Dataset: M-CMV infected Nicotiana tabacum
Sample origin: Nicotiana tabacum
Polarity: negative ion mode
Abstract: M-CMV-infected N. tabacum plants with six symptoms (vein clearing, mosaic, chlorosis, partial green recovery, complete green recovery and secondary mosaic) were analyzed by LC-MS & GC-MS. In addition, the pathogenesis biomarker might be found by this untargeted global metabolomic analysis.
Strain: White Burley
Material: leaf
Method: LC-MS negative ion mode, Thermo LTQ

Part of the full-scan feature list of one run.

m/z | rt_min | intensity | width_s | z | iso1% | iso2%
618.3 | 2.94 | 8.4e3 | 2 | 1 | 45 | -
467.9 | 2.94 | 4.1e4 | 2 | 1 | 31 | -
470.0 | 2.94 | 1.7e4 | 2 | 1 | 18 | -
467.3 | 2.94 | 6.2e3 | 3 | - | - | -
702.2 | 2.95 | 1.4e5 | 2 | 1 | 32 | 10
269.1 | 2.95 | 3.3e4 | 2 | 1 | 15 | 5
681.1 | 2.98 | 1.6e4 | 2 | 1 | 37 | 10
481.2 | 2.99 | 5.5e3 | 6 | 1 | 30 | -
449.2 | 3.01 | 9.4e3 | 3 | 1 | 22 | -
227.1 | 3.02 | 1.9e4 | 2 | 1 | 14 | -
716.3 | 3.02 | 8.6e3 | 2 | 1 | 40 | 15
188.9 | 3.03 | 7.4e3 | 2 | 1 | 18 | -
255.2 | 3.04 | 1.6e4 | 2 | - | - | -
684.3 | 3.07 | 5.4e3 | 2 | - | - | -
702.4 | 3.08 | 3.5e4 | 3 | 1 | 37 | 13
686.3 | 3.08 | 2.0e4 | 2 | 1 | 33 | 10
716.3 | 3.08 | 1.3e4 | 3 | 1 | 39 | 10
385.2 | 3.09 | 2.2e4 | 3 | 1 | 22 | -
703.3 | 3.09 | 1.6e4 | 5 | 1 | 29 | 9
445.2 | 3.09 | 5.7e3 | 3 | 1 | 24 | -
387.1 | 3.13 | 3.0e4 | 2 | 1 | 22 | 6
430.9 | 3.13 | 2.0e4 | 2 | 1 | 22 | 10
684.3 | 3.16 | 6.7e3 | 2 | 1 | 36 | -
242.1 | 3.17 | 4.2e5 | 2 | 1 | 13 | -
244.0 | 3.17 | 3.9e5 | 2 | 1 | 10 | 1
486.9 | 3.17 | 5.5e4 | 2 | 1 | 33 | -
488.8 | 3.17 | 3.0e4 | 2 | 1 | 21 | -
716.3 | 3.17 | 2.3e4 | 3 | 1 | 39 | 13
486.2 | 3.17 | 1.8e4 | 2 | - | - | -
509.1 | 3.17 | 6.7e3 | 2 | 1 | 24 | -
325.9 | 3.17 | 5.3e3 | 3 | - | - | -
328.0 | 3.17 | 5.1e3 | 3 | - | - | -
779.9 | 3.18 | 1.5e4 | 2 | 1 | 24 | 9
777.8 | 3.18 | 1.2e4 | 2 | 1 | 56 | -
723.2 | 3.19 | 6.7e3 | 4 | 1 | 42 | -
698.3 | 3.24 | 1.2e4 | 3 | 1 | 40 | 15
598.2 | 3.24 | 6.3e3 | 3 | 1 | 35 | 14
535.2 | 3.25 | 3.7e4 | 4 | 1 | 31 | 6
571.1 | 3.25 | 6.3e3 | 3 | 1 | 35 | -
413.3 | 3.25 | 7.2e3 | 2 | 1 | 23 | -
731.2 | 3.26 | 6.0e3 | 2 | 1 | 40 | 14
670.1 | 3.27 | 8.8e3 | 2 | 1 | 39 | 14
521.1 | 3.31 | 1.0e4 | 2 | 1 | 27 | 7
821.2 | 3.35 | 1.1e4 | 2 | 1 | 52 | 15
431.1 | 3.38 | 5.3e3 | 2 | 1 | 26 | -
449.2 | 3.44 | 5.9e4 | 2 | 1 | 22 | 9
411.0 | 3.46 | 2.5e4 | 2 | 1 | 23 | 6
454.8 | 3.46 | 1.7e4 | 2 | 1 | 23 | 10
837.3 | 3.46 | 6.0e3 | 2 | 1 | 51 | 21
220.9 | 3.46 | 6.0e3 | 2 | - | - | -
519.2 | 3.49 | 6.1e3 | 2 | 1 | 29 | 27
355.0 | 3.50 | 7.7e3 | 2 | 1 | 22 | -
625.3 | 3.52 | 1.3e4 | 2 | 1 | 30 | 10
517.4 | 3.52 | 9.7e3 | 2 | - | - | -
299.3 | 3.54 | 2.8e4 | 2 | 1 | 18 | 4
299.2 | 3.59 | 8.4e3 | 2 | 1 | 15 | -
835.4 | 3.60 | 8.6e3 | 2 | 1 | 48 | -
413.2 | 3.64 | 1.5e4 | 2 | 1 | 25 | 9
431.3 | 3.64 | 7.2e3 | 2 | 1 | 21 | -
821.3 | 3.65 | 6.5e4 | 2 | 1 | 46 | 13
481.3 | 3.70 | 5.7e4 | 3 | 1 | 26 | 6
449.2 | 3.70 | 8.0e3 | 3 | 1 | 28 | -
463.2 | 3.73 | 1.5e4 | 2 | 1 | 23 | 9
516.6 | 3.78 | 6.7e3 | 3 | - | - | -
517.3 | 3.78 | 1.4e4 | 3 | 1 | 31 | 8
325.3 | 3.79 | 6.9e3 | 3 | 1 | 22 | -
835.3 | 3.82 | 1.5e5 | 2 | 1 | 43 | 14
401.3 | 3.82 | 9.7e3 | 2 | 1 | 16 | -
357.2 | 3.83 | 5.8e3 | 2 | - | - | -
369.1 | 3.86 | 1.9e4 | 2 | 1 | 22 | -
805.3 | 3.88 | 1.2e4 | 2 | 1 | 49 | 20
449.2 | 3.88 | 1.0e4 | 3 | 1 | 23 | -
481.2 | 3.93 | 3.7e4 | 7 | 1 | 26 | 6
357.2 | 3.95 | 8.9e3 | 2 | 1 | 19 | 10
819.2 | 3.98 | 6.7e3 | 2 | 1 | 44 | 17
369.1 | 3.99 | 8.4e3 | 2 | 1 | 24 | -
425.1 | 4.00 | 5.8e3 | 3 | 1 | 24 | 11
371.3 | 4.03 | 1.1e4 | 2 | 1 | 27 | 12
395.3 | 4.05 | 7.3e3 | 2 | 1 | 22 | 7
242.2 | 4.06 | 3.7e4 | 2 | 1 | 19 | -
157.2 | 4.14 | 1.4e5 | 4 | - | - | -
204.2 | 4.14 | 6.3e3 | 3 | - | - | -
158.1 | 4.14 | 1.4e6 | 3 | 1 | 10 | 1
156.3 | 4.15 | 5.0e4 | 2 | - | - | -
805.4 | 4.15 | 2.0e4 | 2 | 1 | 41 | 11
449.2 | 4.15 | 1.1e4 | 2 | 1 | 26 | -
92.3 | 4.15 | 8.6e3 | 5 | - | - | -
327.3 | 4.16 | 7.6e5 | 2 | 1 | 18 | 3
655.0 | 4.16 | 3.1e4 | 2 | 1 | 49 | 13
363.0 | 4.16 | 1.6e4 | 2 | 1 | 14 | -
349.2 | 4.16 | 1.1e4 | 2 | 1 | 22 | -
677.4 | 4.16 | 6.4e3 | 2 | 1 | 33 | 15
410.9 | 4.16 | 6.4e3 | 2 | 1 | 37 | -
143.1 | 4.17 | 9.5e3 | 88 | - | - | -
835.4 | 4.27 | 7.2e3 | 2 | 1 | 48 | 17
329.3 | 4.39 | 2.7e5 | 2 | 1 | 17 | 2
659.1 | 4.39 | 6.6e3 | 2 | 1 | 35 | 22
413.1 | 4.39 | 5.8e3 | 2 | 1 | 33 | -
803.4 | 4.42 | 3.4e4 | 2 | 1 | 45 | 13
329.3 | 4.45 | 3.2e4 | 2 | 1 | 21 | -
456.4 | 4.49 | 5.4e3 | 2 | 1 | 23 | -
523.1 | 4.56 | 7.0e3 | 3 | 1 | 40 | -
83.0 | 4.57 | 7.0e3 | 115 | - | - | -
309.2 | 4.60 | 5.8e3 | 2 | - | - | -
309.2 | 4.66 | 1.6e4 | 2 | 1 | 21 | -
145.0 | 4.66 | 1.7e4 | 126 | - | - | -
157.1 | 4.70 | 1.4e4 | 3 | - | - | -
453.4 | 4.70 | 5.7e3 | 2 | 1 | 30 | 10
715.1 | 4.73 | 1.3e4 | 2 | 1 | 46 | 11
586.9 | 4.74 | 1.1e4 | 2 | 1 | 41 | 11
92.4 | 4.74 | 8.0e3 | 4 | - | - | -
293.1 | 4.75 | 2.3e5 | 2 | 1 | 17 | 3
377.1 | 4.75 | 1.2e4 | 2 | 1 | 25 | 7
329.2 | 4.75 | 6.7e3 | 3 | 1 | 22 | -
569.0 | 4.75 | 6.7e3 | 4 | 1 | 34 | 11
673.2 | 4.80 | 1.0e4 | 2 | - | - | -
423.3 | 4.80 | 7.1e3 | 2 | 1 | 23 | 9
447.3 | 4.83 | 1.2e4 | 2 | 1 | 22 | 7
311.2 | 4.83 | 7.1e3 | 2 | - | - | -
483.0 | 4.88 | 1.8e4 | 2 | 1 | 19 | 6
311.3 | 4.88 | 1.0e4 | 2 | - | - | -
505.4 | 4.88 | 6.0e3 | 2 | 1 | 34 | -
423.3 | 4.90 | 1.1e4 | 2 | 1 | 24 | 9
309.2 | 4.92 | 1.6e4 | 2 | 1 | 21 | -
667.5 | 4.92 | 5.5e3 | 2 | 1 | 39 | -
277.3 | 4.93 | 5.7e3 | 2 | - | - | -
291.2 | 4.95 | 2.1e4 | 2 | - | - | -
265.2 | 4.97 | 6.8e3 | 2 | 1 | 23 | -
437.3 | 4.97 | 6.8e3 | 2 | 1 | 26 | -
190.2 | 4.98 | 4.3e5 | 2 | 1 | 10 | 1
189.4 | 4.98 | 8.8e4 | 2 | - | - | -
291.3 | 4.99 | 3.0e4 | 2 | 1 | 21 | -
226.2 | 4.99 | 1.3e4 | 2 | - | - | -
699.1 | 5.00 | 7.3e3 | 2 | 1 | 38 | -
171.2 | 5.00 | 6.8e3 | 3 | - | - | -
309.3 | 5.01 | 6.1e3 | 3 | - | - | -
505.4 | 5.03 | 8.5e3 | 3 | 1 | 36 | -
337.2 | 5.04 | 1.6e4 | 3 | 1 | 24 | -
292.0 | 5.04 | 9.8e3 | 2 | - | - | -
311.3 | 5.04 | 9.8e3 | 5 | 1 | 26 | -
277.3 | 5.05 | 8.3e3 | 2 | - | - | -
299.1 | 5.05 | 8.2e3 | 2 | - | - | -
447.3 | 5.08 | 1.9e4 | 1 | 1 | 23 | 19
483.1 | 5.08 | 1.3e4 | 2 | 1 | 28 | 13
437.4 | 5.09 | 9.9e3 | 2 | - | - | -
579.2 | 5.11 | 7.8e3 | 2 | 1 | 32 | -
194.1 | 5.11 | 5.9e3 | 2 | 1 | 18 | -
364.9 | 5.11 | 5.2e3 | 2 | - | - | -
291.3 | 5.12 | 5.0e4 | 1 | 1 | 31 | -
321.2 | 5.12 | 7.0e3 | 2 | - | - | -
293.3 | 5.12 | 1.1e5 | 2 | 1 | 20 | -
315.4 | 5.13 | 5.6e3 | 2 | - | - | -
277.3 | 5.14 | 1.4e4 | 2 | 1 | 23 | -
619.1 | 5.15 | 1.1e4 | 2 | 1 | 53 | -
621.2 | 5.15 | 5.8e3 | 4 | 1 | 35 | -
607.2 | 5.16 | 4.9e4 | 2 | 1 | 29 | 8
593.2 | 5.19 | 2.0e4 | 2 | - | - | -
321.2 | 5.20 | 4.3e4 | 2 | 1 | 20 | 8
295.4 | 5.20 | 4.0e4 | 2 | 1 | 21 | -
293.3 | 5.20 | 2.4e4 | 2 | - | - | -
294.5 | 5.20 | 9.2e3 | 2 | - | - | -
263.3 | 5.20 | 9.0e3 | 3 | - | - | -
635.3 | 5.21 | 2.0e4 | 2 | 1 | 33 | 11
633.1 | 5.21 | 3.8e4 | 2 | 1 | 33 | -
456.8 | 5.21 | 2.3e4 | 1 | 1 | 23 | -
579.2 | 5.21 | 1.6e4 | 2 | 1 | 13 | 10
413.0 | 5.21 | 1.3e4 | 2 | 1 | 25 | -
775.5 | 5.21 | 8.8e3 | 2 | 1 | 51 | -
691.5 | 5.21 | 6.6e3 | 3 | 1 | 50 | -
193.3 | 5.21 | 5.2e3 | 2 | - | - | -
649.1 | 5.22 | 1.2e4 | 2 | 1 | 31 | -
319.4 | 5.23 | 1.0e4 | 3 | - | - | -
222.4 | 5.23 | 9.7e3 | 2 | - | - | -
621.2 | 5.24 | 3.1e5 | 2 | 1 | 28 | 8
537.2 | 5.24 | 7.3e3 | 3 | 1 | 35 | -
684.0 | 5.24 | 6.4e3 | 2 | 1 | 37 | 17
199.2 | 5.25 | 6.2e4 | 2 | 1 | 11 | -
551.2 | 5.25 | 1.2e4 | 2 | 1 | 26 | -
657.3 | 5.25 | 8.3e3 | 2 | 1 | 43 | -
699.3 | 5.25 | 5.9e3 | 3 | - | - | -
667.1 | 5.25 | 5.6e3 | 3 | 1 | 35 | -
277.3 | 5.27 | 4.6e4 | 2 | 1 | 18 | -
385.2 | 5.27 | 1.8e4 | 2 | 1 | 23 | 10
339.2 | 5.27 | 5.8e3 | 2 | - | - | -
675.2 | 5.27 | 5.7e3 | 2 | 1 | 45 | -
249.2 | 5.28 | 1.2e4 | 2 | - | - | -
265.2 | 5.29 | 1.3e5 | 2 | 1 | 14 | 6
297.3 | 5.29 | 6.2e4 | 3 | 1 | 20 | 23
593.1 | 5.29 | 2.9e4 | 2 | 1 | 29 | 11
928.8 | 5.29 | 2.2e4 | 3 | 1 | 17 | -
579.2 | 5.29 | 1.9e4 | 3 | 1 | 25 | -
327.0 | 5.29 | 1.8e4 | 1 | 1 | 15 | -
960.8 | 5.29 | 8.7e3 | 5 | 1 | 51 | -
596.6 | 5.29 | 5.4e3 | 2 | - | - | -
307.4 | 5.29 | 5.2e3 | 2 | 1 | 35 | -
663.2 | 5.29 | 3.0e4 | 2 | 1 | 31 | 8
901.0 | 5.29 | 2.8e4 | 1 | 1 | 31 | 16
932.9 | 5.29 | 1.5e4 | 2 | - | - | -
680.9 | 5.30 | 7.4e3 | 3 | - | - | -
635.2 | 5.31 | 5.4e5 | 2 | 1 | 27 | 8
